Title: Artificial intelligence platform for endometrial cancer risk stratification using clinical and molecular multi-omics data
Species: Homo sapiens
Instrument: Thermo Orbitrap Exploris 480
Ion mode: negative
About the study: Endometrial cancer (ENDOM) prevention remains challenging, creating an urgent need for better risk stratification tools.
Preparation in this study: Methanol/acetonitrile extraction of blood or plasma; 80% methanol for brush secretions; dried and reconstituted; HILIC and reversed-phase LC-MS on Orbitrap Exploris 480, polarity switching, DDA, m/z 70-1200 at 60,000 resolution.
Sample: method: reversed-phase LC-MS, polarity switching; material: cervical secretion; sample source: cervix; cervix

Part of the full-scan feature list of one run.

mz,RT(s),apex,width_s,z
350.125,515,5.1e6,5,1
239.059,515,3.6e6,4,-
769.557,515,2.9e6,21,1
265.147,515,5.1e8,4,1
580.361,515,2.1e7,4,1
506.325,515,2.0e7,4,1
363.184,515,1.7e7,3,1
583.336,515,2.9e6,4,1
452.278,516,1.6e7,4,1
299.201,517,1.2e8,3,1
116.928,517,7.9e6,9,-
297.153,517,1.3e8,6,1
139.007,518,3.9e6,39,-
115.076,519,5.3e6,7,-
506.288,519,1.1e7,4,1
225.186,519,6.0e6,5,1
478.293,521,4.4e7,3,1
281.248,521,6.4e6,16,-
695.311,521,7.5e6,3,1
121.029,522,3.6e6,12,-
277.184,523,1.9e7,10,1
116.928,523,8.0e6,7,-
100.933,524,3.6e7,7,-
90.732,524,3.0e6,4,-
115.921,525,1.8e7,12,-
101.934,525,4.3e6,15,-
817.578,525,3.3e7,26,-
116.928,525,9.2e6,3,-
251.201,525,5.9e6,3,1
803.562,525,3.6e6,25,1
466.330,525,3.2e6,4,1
213.186,526,3.0e7,3,1
744.544,526,3.6e6,25,1
83.025,527,9.1e6,12,-
816.575,527,6.7e7,26,-
568.267,527,4.9e6,5,1
90.732,527,2.9e6,13,-
742.538,528,3.0e7,26,1
818.582,528,9.6e6,25,1
802.559,528,7.4e6,25,-
